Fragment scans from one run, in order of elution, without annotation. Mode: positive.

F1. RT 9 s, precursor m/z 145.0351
84.9597 = 317
97.0078 = 83
102.9702 = 68
121.9661 = 118
122.0192 = 999

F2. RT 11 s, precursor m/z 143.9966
84.9598 = 999
97.0074 = 83
102.9702 = 220
120.0235 = 250
120.9808 = 100
122.0192 = 224

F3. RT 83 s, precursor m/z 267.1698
70.0652 = 51
72.0810 = 766
86.0962 = 62
137.0596 = 382
151.0753 = 66
178.0861 = 224
179.0701 = 627
250.1433 = 999
251.1471 = 47
267.1685 = 550

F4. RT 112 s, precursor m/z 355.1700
70.0162 = 57
70.0654 = 89
78.0092 = 68
84.0808 = 135
355.1726 = 999

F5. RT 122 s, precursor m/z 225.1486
83.0492 = 588
93.0700 = 346
95.0856 = 490
107.0854 = 366
141.0909 = 400
155.0704 = 592
161.1327 = 462
179.1436 = 339
207.1362 = 452
225.1454 = 999

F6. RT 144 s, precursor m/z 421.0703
220.0284 = 98
222.0437 = 186
230.0116 = 68
240.0543 = 85
248.0229 = 999
249.0260 = 45
266.0334 = 976
267.0367 = 54
421.0704 = 319

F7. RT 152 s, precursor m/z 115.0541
56.9653 = 209
70.0654 = 999
71.0732 = 44
72.9374 = 160
73.9379 = 51
74.9377 = 54
90.9479 = 74
115.0543 = 274

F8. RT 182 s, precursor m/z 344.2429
86.0965 = 538
100.1122 = 283
140.1066 = 187
154.1226 = 234
158.1178 = 806
172.1331 = 952
226.1442 = 153
244.1544 = 999
326.2358 = 243
344.2460 = 806

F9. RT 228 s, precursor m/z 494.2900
108.0477 = 759
184.0729 = 76
202.0837 = 663
323.2363 = 67
351.2324 = 121
369.1419 = 80
429.2818 = 77
430.2948 = 999
431.3003 = 126
494.2937 = 269

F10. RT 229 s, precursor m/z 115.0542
56.9652 = 293
69.0701 = 30
70.0654 = 645
71.0293 = 27
72.9373 = 145
73.9377 = 71
74.9376 = 53
90.9476 = 67
115.0541 = 999

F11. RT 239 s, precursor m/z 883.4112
72.0810 = 122
137.0597 = 197
201.0544 = 149
256.0603 = 161
291.0648 = 138
298.1073 = 145
315.1332 = 134
323.0910 = 999
422.1596 = 117
439.1864 = 190

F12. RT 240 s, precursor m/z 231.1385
55.0547 = 211
69.0702 = 233
81.0700 = 223
83.0856 = 393
97.1012 = 192
131.0858 = 165
159.0806 = 175
185.1328 = 182
213.1273 = 276
231.1395 = 999

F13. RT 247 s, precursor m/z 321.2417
81.0700 = 944
93.0698 = 445
95.0490 = 449
95.0854 = 999
107.0854 = 524
109.1011 = 688
121.1013 = 502
123.1166 = 768
261.1026 = 478
303.2331 = 521

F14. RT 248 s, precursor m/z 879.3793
72.0810 = 50
145.0283 = 256
177.0545 = 999
248.1281 = 46
291.0632 = 65
323.0910 = 293
411.1930 = 53
439.1864 = 165

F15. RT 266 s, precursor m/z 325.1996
81.0701 = 102
95.0854 = 86
97.0648 = 157
107.0854 = 106
109.1012 = 160
123.0803 = 74
133.1012 = 173
151.1116 = 117
307.1900 = 71
325.1981 = 999

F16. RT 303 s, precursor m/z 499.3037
69.0038 = 533
81.0703 = 999
90.0096 = 530
95.0859 = 647
133.1013 = 676
159.1174 = 645
191.1432 = 699
347.2168 = 573
349.2334 = 662

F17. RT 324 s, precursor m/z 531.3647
140.0682 = 180
237.9561 = 82
368.9871 = 75
485.2011 = 81
531.3625 = 999

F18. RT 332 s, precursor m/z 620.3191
230.0425 = 999
413.2660 = 124
620.3184 = 130

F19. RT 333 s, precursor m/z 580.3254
95.0855 = 40
146.0606 = 45
162.0550 = 999
190.0496 = 339
208.0603 = 621
355.2628 = 477

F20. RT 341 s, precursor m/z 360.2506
67.0546 = 18
81.0700 = 37
91.0543 = 20
93.0702 = 30
95.0861 = 27
109.1014 = 29
159.1164 = 18
162.1358 = 19
341.2092 = 35
360.2533 = 999

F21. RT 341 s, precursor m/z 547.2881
138.0525 = 420
184.0763 = 269
267.1678 = 329
291.1469 = 267
319.1418 = 98
337.1510 = 81
364.2191 = 274
390.1967 = 118
450.2357 = 342
547.2878 = 999

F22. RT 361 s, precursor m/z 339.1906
62.0605 = 65
81.0700 = 110
95.0854 = 90
202.1728 = 62
274.1356 = 64
339.1911 = 999

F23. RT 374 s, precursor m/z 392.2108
307.1935 = 192
325.2051 = 549
343.2145 = 72
351.1845 = 874
352.1887 = 73
369.1949 = 999
370.1991 = 110

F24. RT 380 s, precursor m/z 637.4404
62.9822 = 71
323.1960 = 116
341.2065 = 999
342.2094 = 109

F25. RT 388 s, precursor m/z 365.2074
347.1944 = 227
347.2577 = 575
365.2092 = 999

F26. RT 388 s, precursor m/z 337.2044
81.0700 = 45
93.9997 = 32
257.2033 = 33
319.1942 = 221
337.2047 = 999

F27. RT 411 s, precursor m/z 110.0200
67.0546 = 141
77.9989 = 86
87.0041 = 999
96.0093 = 127

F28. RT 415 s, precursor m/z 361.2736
52.0729 = 48
62.9196 = 40
86.9559 = 43
123.0440 = 757
231.7406 = 49
319.2241 = 999
320.2268 = 443
361.2746 = 236

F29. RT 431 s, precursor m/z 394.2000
123.0441 = 217
351.1611 = 126
353.1768 = 370
369.1740 = 40
371.1881 = 999
372.1904 = 98
375.2890 = 50

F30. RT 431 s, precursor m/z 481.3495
79.0737 = 29
105.8698 = 31
113.0961 = 28
115.0366 = 398
126.9532 = 29
203.9604 = 33
235.9934 = 28
237.1259 = 31
343.2198 = 39
481.3505 = 999

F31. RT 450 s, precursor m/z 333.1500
72.9375 = 55
80.8932 = 29
91.0540 = 30
239.0969 = 31
329.1182 = 44
331.1364 = 195
333.1512 = 999

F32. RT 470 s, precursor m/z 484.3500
70.0911 = 30
240.9256 = 47
321.2768 = 469
322.2807 = 44
349.2100 = 133
484.3518 = 999

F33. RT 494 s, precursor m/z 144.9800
62.9294 = 205
103.9555 = 108
121.9661 = 999
144.9821 = 60

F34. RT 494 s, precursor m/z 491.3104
57.0702 = 56
90.9766 = 103
259.8542 = 55
325.9488 = 62
341.2437 = 452
491.3091 = 999

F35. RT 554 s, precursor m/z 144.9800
62.9294 = 209
103.9554 = 109
121.9661 = 999
144.9820 = 57

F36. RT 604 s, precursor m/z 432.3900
164.0832 = 415
165.0907 = 999
166.0945 = 616
167.0969 = 55
205.1220 = 57
206.1256 = 140
432.3862 = 326

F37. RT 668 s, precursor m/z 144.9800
62.9295 = 184
103.9556 = 129
121.9660 = 999

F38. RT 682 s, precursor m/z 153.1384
88.0042 = 75
89.0021 = 322
97.0098 = 62
98.0072 = 242
100.0141 = 39
112.0179 = 112
117.9588 = 35
153.1385 = 999

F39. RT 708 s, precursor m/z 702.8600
90.9767 = 530
158.9642 = 627
226.9517 = 999
362.9277 = 151

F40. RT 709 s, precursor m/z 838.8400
73.8937 = 45
90.9767 = 373
147.9826 = 42
158.9641 = 632
226.9519 = 999
362.9274 = 94
430.9150 = 72
673.6027 = 42

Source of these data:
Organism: Homo sapiens
Mass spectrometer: Q Exactive
Preparation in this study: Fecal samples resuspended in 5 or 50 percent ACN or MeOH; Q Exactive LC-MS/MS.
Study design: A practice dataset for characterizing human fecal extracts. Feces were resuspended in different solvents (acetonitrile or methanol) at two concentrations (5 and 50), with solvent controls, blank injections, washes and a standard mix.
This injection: material: feces; extract: 5% acetonitrile
Title: Fecal characterization test dataset
Tags: feces
Accession: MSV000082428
